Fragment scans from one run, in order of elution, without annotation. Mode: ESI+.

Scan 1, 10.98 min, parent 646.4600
81.029; 0.183
99.081; 0.125
115.075; 0.125
117.090; 0.203
157.122; 0.165
175.133; 0.305
186.127; 0.124
203.094; 0.127
317.173; 0.128
331.209; 0.175
337.105; 1.000
371.242; 0.146
380.251; 0.247
389.250; 0.421
409.266; 0.325
409.774; 0.206
429.292; 0.117
438.297; 0.219
447.246; 0.119
447.294; 0.380
467.311; 0.312
496.329; 0.231
503.322; 0.135
505.334; 0.437
525.854; 0.117
563.378; 0.437
621.419; 0.501
622.419; 0.187

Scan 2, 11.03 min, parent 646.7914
117.090; 0.228
157.103; 0.107
174.072; 0.103
175.134; 0.205
186.126; 0.184
203.094; 0.140
273.185; 0.118
313.202; 0.203
331.210; 0.116
337.105; 1.000
351.227; 0.120
371.240; 0.127
380.245; 0.157
380.747; 0.088
389.251; 0.292
409.269; 0.241
409.766; 0.086
438.291; 0.262
438.789; 0.108
447.294; 0.446
467.311; 0.175
467.808; 0.087
496.337; 0.130
505.332; 0.294
525.353; 0.144
563.375; 0.244
603.402; 0.087
621.414; 0.331

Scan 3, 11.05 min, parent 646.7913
99.080; 0.148
117.091; 0.126
157.105; 0.141
175.133; 0.192
186.125; 0.117
232.112; 0.183
233.174; 0.121
313.200; 0.291
337.104; 1.000
351.230; 0.110
371.237; 0.141
380.243; 0.206
389.246; 0.394
409.267; 0.344
409.769; 0.114
438.286; 0.228
447.293; 0.567
467.308; 0.324
467.820; 0.170
496.325; 0.154
496.829; 0.136
505.333; 0.386
525.353; 0.168
525.836; 0.104
563.379; 0.265
564.380; 0.125
621.420; 0.407
622.423; 0.135

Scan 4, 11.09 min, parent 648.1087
115.964; 0.048
117.091; 0.070
157.105; 0.033
157.123; 0.040
174.072; 0.036
175.131; 0.049
213.934; 0.041
247.048; 0.034
261.133; 0.034
313.201; 0.040
331.215; 0.044
337.105; 0.774
338.107; 0.136
380.249; 0.037
389.250; 0.110
390.250; 0.033
409.271; 0.094
438.288; 0.088
438.789; 0.059
447.294; 0.134
467.314; 0.040
496.326; 0.031
496.826; 0.070
505.332; 0.104
525.343; 0.037
563.379; 0.110
621.418; 0.105
648.109; 1.000

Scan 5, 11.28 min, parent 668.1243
99.080; 0.057
115.964; 0.046
117.091; 0.089
157.106; 0.066
175.133; 0.095
186.124; 0.050
233.180; 0.046
313.199; 0.057
331.212; 0.051
351.225; 0.056
371.241; 0.054
380.249; 0.092
380.751; 0.058
389.255; 0.107
409.267; 0.107
409.772; 0.047
438.290; 0.136
447.293; 0.146
467.314; 0.090
467.814; 0.044
496.330; 0.062
505.338; 0.108
525.349; 0.062
554.870; 0.044
563.377; 0.122
621.420; 0.113
622.433; 0.052
668.125; 1.000

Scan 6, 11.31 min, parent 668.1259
117.091; 0.072
232.112; 0.057
233.179; 0.047
313.198; 0.065
351.223; 0.057
371.242; 0.040
379.241; 0.035
380.248; 0.098
380.746; 0.042
389.250; 0.099
390.247; 0.038
409.266; 0.151
409.771; 0.050
438.289; 0.121
447.291; 0.159
448.300; 0.055
467.309; 0.070
467.802; 0.043
468.314; 0.043
496.335; 0.124
496.829; 0.043
505.338; 0.112
554.369; 0.048
563.379; 0.108
564.379; 0.044
621.423; 0.102
622.419; 0.036
668.126; 1.000

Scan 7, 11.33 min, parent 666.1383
87.045; 0.199
117.091; 0.420
157.103; 0.249
175.131; 0.227
233.173; 0.217
313.197; 0.263
371.239; 0.220
380.247; 0.442
380.750; 0.276
389.251; 0.597
409.268; 0.574
438.287; 0.466
438.791; 0.226
447.290; 0.633
467.313; 0.295
467.810; 0.208
495.265; 0.497
496.282; 0.251
496.333; 0.212
496.833; 0.244
505.335; 0.410
525.354; 0.281
551.327; 0.392
563.376; 0.421
607.394; 0.422
621.422; 0.464
663.462; 1.000
664.468; 0.323

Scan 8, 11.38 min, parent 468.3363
81.070; 0.099
93.070; 0.061
115.963; 0.123
117.959; 0.049
135.116; 0.062
149.136; 0.057
157.016; 0.055
161.134; 0.044
174.988; 0.083
180.989; 0.190
183.032; 0.053
187.007; 0.070
189.005; 0.076
191.004; 0.082
195.070; 0.046
199.002; 0.058
203.023; 0.114
239.054; 0.044
335.149; 0.076
338.155; 0.048
379.286; 0.045
466.536; 1.000

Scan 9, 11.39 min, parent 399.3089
115.963; 0.043
116.971; 0.030
117.960; 0.065
133.973; 0.093
147.117; 0.034
191.144; 0.045
248.072; 0.046
264.102; 0.062
271.110; 0.036
278.086; 0.041
325.143; 0.027
344.662; 0.030
352.682; 0.241
353.184; 0.075
353.676; 0.043
397.271; 0.028
399.309; 1.000

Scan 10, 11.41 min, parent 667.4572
115.965; 0.031
117.090; 0.042
157.104; 0.044
313.195; 0.039
380.244; 0.057
389.250; 0.074
409.270; 0.062
409.771; 0.040
438.287; 0.133
447.289; 0.088
467.309; 0.043
495.267; 0.057
496.268; 0.128
496.328; 0.067
496.829; 0.035
497.273; 0.030
505.332; 0.077
506.345; 0.050
525.855; 0.033
551.331; 0.033
552.336; 0.066
563.380; 0.048
583.393; 0.031
608.397; 0.071
621.422; 0.075
664.461; 0.072
665.579; 0.033
667.458; 1.000

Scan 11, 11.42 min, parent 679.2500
337.104; 0.485
338.109; 0.106
365.136; 1.000
366.140; 0.216
367.141; 0.045
495.266; 0.050
607.394; 0.042

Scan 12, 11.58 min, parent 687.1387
115.966; 0.028
117.090; 0.062
157.104; 0.024
175.132; 0.049
186.124; 0.026
244.167; 0.027
331.208; 0.032
380.246; 0.032
389.249; 0.056
409.266; 0.092
409.771; 0.027
429.284; 0.030
438.289; 0.060
438.793; 0.026
447.293; 0.074
467.307; 0.043
496.330; 0.066
496.835; 0.024
505.334; 0.063
506.343; 0.038
525.356; 0.029
525.851; 0.025
554.371; 0.035
563.368; 0.030
621.418; 0.073
679.460; 0.076
680.467; 0.035
687.138; 1.000

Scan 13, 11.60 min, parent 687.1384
81.031; 0.025
99.081; 0.022
117.092; 0.050
175.132; 0.040
186.124; 0.057
313.196; 0.024
351.234; 0.026
371.243; 0.046
380.247; 0.051
389.257; 0.079
409.268; 0.088
409.766; 0.024
438.288; 0.070
438.792; 0.025
447.293; 0.066
467.312; 0.054
467.812; 0.023
496.332; 0.053
496.833; 0.040
505.336; 0.066
525.854; 0.035
554.374; 0.027
563.378; 0.058
621.418; 0.058
622.426; 0.030
679.464; 0.066
680.468; 0.025
687.140; 1.000

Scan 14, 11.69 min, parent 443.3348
115.964; 0.033
117.963; 0.024
179.070; 0.045
259.033; 0.057
315.098; 0.052
333.107; 0.034
371.158; 0.031
389.167; 0.052
441.322; 0.059
443.334; 1.000

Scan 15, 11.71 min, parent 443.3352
117.961; 0.027
133.975; 0.047
135.967; 0.029
179.067; 0.046
315.097; 0.060
333.110; 0.035
389.173; 0.089
441.327; 0.041
443.335; 1.000

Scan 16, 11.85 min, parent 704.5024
99.080; 0.053
365.137; 1.000
366.138; 0.137
389.255; 0.042
409.266; 0.053
447.295; 0.054
467.315; 0.051
563.375; 0.053
679.467; 0.054

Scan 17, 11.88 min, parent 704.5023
117.093; 0.048
175.133; 0.047
233.174; 0.044
365.137; 1.000
366.139; 0.137
389.251; 0.061
409.270; 0.050
438.290; 0.050
447.294; 0.086
467.304; 0.064
467.810; 0.040
496.328; 0.055
525.351; 0.058
621.427; 0.043
679.463; 0.058

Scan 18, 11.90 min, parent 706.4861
365.137; 1.000
366.140; 0.146
380.247; 0.048
389.248; 0.047
409.267; 0.051
438.289; 0.075
438.794; 0.042
447.294; 0.054
467.308; 0.056
505.335; 0.042
621.420; 0.043
679.459; 0.052
706.487; 0.842

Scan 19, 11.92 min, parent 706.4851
117.091; 0.037
175.133; 0.037
365.137; 0.918
366.141; 0.174
380.249; 0.066
389.254; 0.066
409.267; 0.053
409.772; 0.037
438.289; 0.068
438.793; 0.043
447.294; 0.051
467.311; 0.065
496.330; 0.052
505.331; 0.067
563.376; 0.042
583.897; 0.037
621.424; 0.048
679.458; 0.051
706.487; 1.000

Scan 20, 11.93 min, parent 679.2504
337.106; 0.445
338.107; 0.129
365.136; 1.000
366.140; 0.186

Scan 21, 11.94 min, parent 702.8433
81.030; 0.120
117.090; 0.235
175.133; 0.168
186.125; 0.089
331.213; 0.106
351.228; 0.120
351.729; 0.089
365.137; 1.000
380.247; 0.312
380.747; 0.103
389.252; 0.281
409.266; 0.290
409.768; 0.161
438.290; 0.239
438.794; 0.095
447.293; 0.149
467.311; 0.302
467.814; 0.104
496.338; 0.149
505.333; 0.208
525.356; 0.152
554.373; 0.102
554.871; 0.103
563.376; 0.142
564.380; 0.088
621.420; 0.242
679.460; 0.184
680.461; 0.125

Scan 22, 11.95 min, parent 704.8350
117.091; 0.087
157.104; 0.046
175.133; 0.077
186.126; 0.057
233.173; 0.066
331.210; 0.045
365.137; 1.000
366.142; 0.135
380.246; 0.076
389.250; 0.085
409.268; 0.070
409.770; 0.047
438.288; 0.098
447.293; 0.106
467.311; 0.065
496.330; 0.067
505.333; 0.077
554.373; 0.062
563.382; 0.057
621.417; 0.080
679.461; 0.099
680.470; 0.044

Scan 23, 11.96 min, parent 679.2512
337.106; 0.470
338.110; 0.121
365.136; 1.000
366.139; 0.230

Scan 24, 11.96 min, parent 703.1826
117.091; 0.116
157.104; 0.080
175.133; 0.093
186.125; 0.094
233.177; 0.065
273.188; 0.066
313.200; 0.091
351.225; 0.122
365.137; 1.000
366.140; 0.112
380.250; 0.094
389.252; 0.163
409.267; 0.143
409.766; 0.066
438.288; 0.203
438.793; 0.101
447.291; 0.207
467.305; 0.142
467.812; 0.125
496.333; 0.196
505.338; 0.158
525.348; 0.096
525.856; 0.069
554.384; 0.071
563.375; 0.174
621.422; 0.147
622.418; 0.074
679.463; 0.139

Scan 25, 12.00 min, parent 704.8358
99.081; 0.047
117.093; 0.105
157.105; 0.040
175.134; 0.057
233.176; 0.052
365.136; 1.000
366.140; 0.175
380.249; 0.043
389.251; 0.105
409.268; 0.091
438.288; 0.108
438.793; 0.069
447.295; 0.126
467.311; 0.135
467.809; 0.044
496.332; 0.098
496.827; 0.052
505.333; 0.093
525.355; 0.063
554.376; 0.043
583.395; 0.052
621.423; 0.070
679.455; 0.057
680.462; 0.050

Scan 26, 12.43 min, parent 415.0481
105.034; 0.333
106.036; 0.046
149.061; 1.000
150.063; 0.076
150.984; 0.089
168.996; 0.051
195.009; 0.068
212.985; 0.121
239.003; 0.187
283.026; 0.228

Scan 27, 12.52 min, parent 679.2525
337.105; 0.494
338.109; 0.087
365.137; 1.000
366.140; 0.211

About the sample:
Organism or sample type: Homo sapiens
Acquired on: maXis
Preparation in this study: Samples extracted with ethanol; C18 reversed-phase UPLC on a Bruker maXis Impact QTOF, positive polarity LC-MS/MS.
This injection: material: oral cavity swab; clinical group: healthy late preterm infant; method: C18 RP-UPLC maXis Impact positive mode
